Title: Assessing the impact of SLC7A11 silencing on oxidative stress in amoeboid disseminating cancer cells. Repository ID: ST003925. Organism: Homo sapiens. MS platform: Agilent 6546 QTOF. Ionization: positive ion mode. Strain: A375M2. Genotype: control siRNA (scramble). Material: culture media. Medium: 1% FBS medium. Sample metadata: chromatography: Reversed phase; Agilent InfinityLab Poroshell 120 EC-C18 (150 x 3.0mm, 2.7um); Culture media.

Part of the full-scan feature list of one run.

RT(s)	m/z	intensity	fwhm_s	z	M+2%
226	449.166	5.2e3	15	-	-
227	235.995	3.1e4	11	1	-
227	214.013	2.1e4	11	1	-
227	158.018	2.0e4	11	-	-
227	455.921	8.4e3	10	-	-
227	470.983	8.3e3	6	-	-
227	315.935	6.6e3	12	-	-
227	347.056	5.8e3	10	-	-
227	361.956	5.1e3	13	-	-
228	239.104	1.1e4	22	1	-
228	477.903	9.2e3	10	-	-
228	369.038	6.4e3	10	-	-
228	397.037	5.4e3	10	-	-
229	156.032	2.6e4	28	-	-
229	244.048	7.8e3	10	-	-
229	449.905	7.4e3	9	-	-
229	142.017	5.6e3	27	-	-
229	269.079	5.1e3	9	-	-
230	266.029	1.3e4	11	-	-
230	257.133	9.3e3	32	-	-
230	433.939	5.7e3	12	-	-
231	132.986	2.3e4	16	-	-
231	169.057	9.2e3	13	-	-
231	376.027	8.7e3	10	-	-
232	405.090	9.6e3	9	-	-
232	390.189	6.9e3	12	-	-
233	273.111	3.1e4	28	1	-
233	383.113	2.6e4	12	1	-
233	264.897	1.8e4	30	-	-
233	279.115	7.5e3	28	-	-
233	274.113	5.5e3	27	-	-
234	219.025	2.1e4	28	-	-
234	295.092	1.8e4	28	1	-
234	216.053	1.0e4	18	-	-
235	212.973	8.4e3	19	-	-
235	434.152	6.6e3	23	1	-
236	205.067	7.6e3	17	-	-
236	353.050	5.6e3	19	-	-
236	126.127	5.1e3	15	-	-
237	136.047	8.7e3	12	-	-
238	164.919	7.8e3	34	-	-
240	416.960	5.5e3	26	-	-
241	394.979	1.4e4	25	1	-
242	922.004	8.7e3	29	1	-
243	381.975	5.4e3	27	-	-
244	258.881	9.2e3	23	-	-
244	337.999	7.6e3	29	1	-
244	320.130	7.4e3	25	-	-
245	156.041	7.0e3	17	-	-
247	339.989	5.2e3	33	-	-
248	434.843	1.5e4	23	-	-
248	462.842	8.4e3	30	-	-
248	316.017	7.8e3	26	-	-
249	140.067	3.1e4	25	1	-
249	353.977	2.9e4	26	-	-
249	359.981	6.6e3	28	-	-
249	116.941	5.9e3	16	-	-
249	412.170	5.3e3	26	-	-
250	375.959	2.0e4	27	-	-
250	224.905	9.6e3	32	-	-
250	471.055	8.2e3	28	-	-
251	202.038	7.8e3	24	-	-
251	515.019	7.4e3	26	-	-
251	369.944	7.1e3	24	-	-
251	214.927	6.2e3	16	-	-
251	632.787	5.9e3	19	-	-
253	218.888	7.8e3	24	-	-
254	196.906	3.6e4	21	-	-
254	158.960	2.0e4	20	-	-
254	412.861	1.9e4	21	-	-
254	118.920	1.7e4	19	-	-
254	390.880	1.6e4	17	-	-
254	456.825	1.2e4	28	-	-
254	198.939	8.0e3	20	-	-
254	102.925	7.9e3	8	-	-
254	428.827	6.0e3	20	-	-
255	236.899	2.5e4	25	-	-
256	440.860	1.3e4	27	-	-
256	146.026	1.1e4	5	-	-
256	100.021	7.5e3	6	-	-
256	214.013	6.3e3	7	-	-
257	486.068	2.1e4	6	1	-
257	508.050	1.6e4	5	-	-
257	246.063	1.4e4	4	-	-
257	514.066	1.3e4	5	-	-
257	302.119	1.1e4	4	-	-
257	530.031	9.5e3	6	-	-
257	303.105	8.7e3	6	-	-
257	668.047	7.8e3	7	-	-
257	100.990	7.6e3	4	-	-
257	220.944	7.0e3	35	-	-
257	192.031	6.2e3	6	-	-
257	690.028	6.1e3	6	-	-
257	684.013	5.7e3	8	-	-
257	280.124	5.5e3	10	-	-
258	254.148	3.1e4	5	-	-
258	167.092	3.0e4	4	-	-
258	280.137	2.5e4	4	-	-
258	492.084	2.4e4	5	1	-
258	204.122	2.4e4	4	-	-
258	147.112	2.2e4	4	-	-
258	470.102	2.0e4	6	1	-
258	199.106	1.9e4	7	-	-
258	199.070	1.7e4	5	-	-
258	158.117	1.6e4	4	-	-
258	181.106	1.4e4	5	-	-
258	143.081	1.4e4	5	-	-
258	304.014	1.3e4	3	-	-
258	110.096	1.3e4	5	-	-
258	112.050	1.3e4	4	-	-
258	352.160	1.3e4	4	-	-
258	227.138	1.3e4	5	-	-
258	102.091	1.2e4	13	-	-
258	112.075	1.2e4	5	-	-
258	188.004	1.0e4	5	-	-
258	126.065	9.2e3	5	-	-
258	719.273	9.1e3	5	-	-
258	363.967	9.0e3	5	-	-
258	167.117	8.6e3	5	-	-
258	156.101	8.2e3	5	-	-
258	236.138	7.6e3	4	-	-
258	211.142	7.4e3	5	-	-
258	524.114	7.3e3	4	-	-
258	169.096	7.2e3	8	-	-
258	142.085	7.2e3	8	-	-
258	129.102	6.9e3	5	-	-
258	310.115	6.6e3	6	-	-
258	414.089	6.4e3	4	-	-
258	136.075	6.4e3	8	-	-
258	237.133	6.3e3	4	-	-
258	310.106	6.2e3	5	-	-
258	155.117	6.0e3	5	-	-
258	144.101	6.0e3	3	-	-
258	722.057	5.6e3	4	-	-
258	100.075	5.4e3	4	-	-
259	508.148	3.0e4	4	1	-
259	216.121	1.7e4	5	-	-
259	502.131	1.6e4	4	-	-
259	380.030	1.5e4	4	-	-
259	722.155	1.3e4	4	-	-
259	434.210	1.2e4	6	-	-
259	304.185	1.1e4	4	-	-
259	244.117	1.1e4	4	-	-
259	262.137	1.1e4	5	-	-
259	706.091	9.6e3	4	-	-
259	106.028	8.9e3	4	-	-
259	166.071	8.6e3	5	-	-
259	700.076	7.7e3	5	-	-
259	684.110	6.9e3	5	-	-
259	930.147	6.7e3	4	-	-
259	486.154	6.1e3	4	-	-
259	678.093	5.6e3	5	-	-
260	274.090	2.8e4	4	1	13
260	105.000	2.2e4	6	-	-
260	245.148	1.9e4	18	-	-
260	258.978	1.3e4	13	-	-
260	694.157	1.1e4	4	-	-
260	238.069	9.0e3	5	-	-
260	572.055	8.2e3	4	-	-
260	256.080	7.9e3	4	-	-
260	105.036	7.1e3	6	-	-
260	364.052	5.7e3	5	-	-
261	314.082	2.5e4	6	1	-
261	472.986	1.3e4	7	-	-
261	643.027	1.3e4	6	1	-
261	665.011	1.1e4	7	-	-
261	294.099	1.1e4	7	-	-
261	154.967	1.1e4	11	-	-
261	873.001	8.6e3	6	-	-
261	346.990	8.1e3	8	-	-
261	879.017	6.6e3	5	-	-
262	444.987	3.1e4	8	1	-
262	637.013	2.5e4	6	1	-
262	434.941	2.5e4	9	1	-
262	407.041	2.2e4	6	-	-
262	658.995	1.5e4	7	-	-
262	456.923	1.3e4	10	-	-
262	648.947	1.1e4	7	-	-
262	851.017	1.0e4	6	1	-
262	857.033	8.5e3	5	1	-
262	466.970	7.7e3	8	-	-
262	252.970	7.4e3	9	-	-
262	178.085	7.1e3	7	-	-
262	840.972	5.5e3	6	-	-
263	412.958	2.6e4	7	-	-
263	139.002	2.1e4	5	-	-
263	620.949	1.8e4	7	-	-
263	429.010	1.6e4	6	-	-
263	598.969	1.5e4	6	-	-
263	230.980	1.4e4	6	-	-
263	642.931	1.3e4	7	-	-
263	109.051	1.2e4	13	-	-
263	132.986	1.1e4	10	-	-
263	834.956	1.1e4	6	-	-
263	126.969	1.1e4	5	-	-
263	626.965	7.9e3	7	-	-
263	404.995	7.5e3	5	-	-
263	856.936	7.3e3	7	-	-
263	321.011	6.8e3	7	-	-
263	140.985	6.4e3	4	-	-
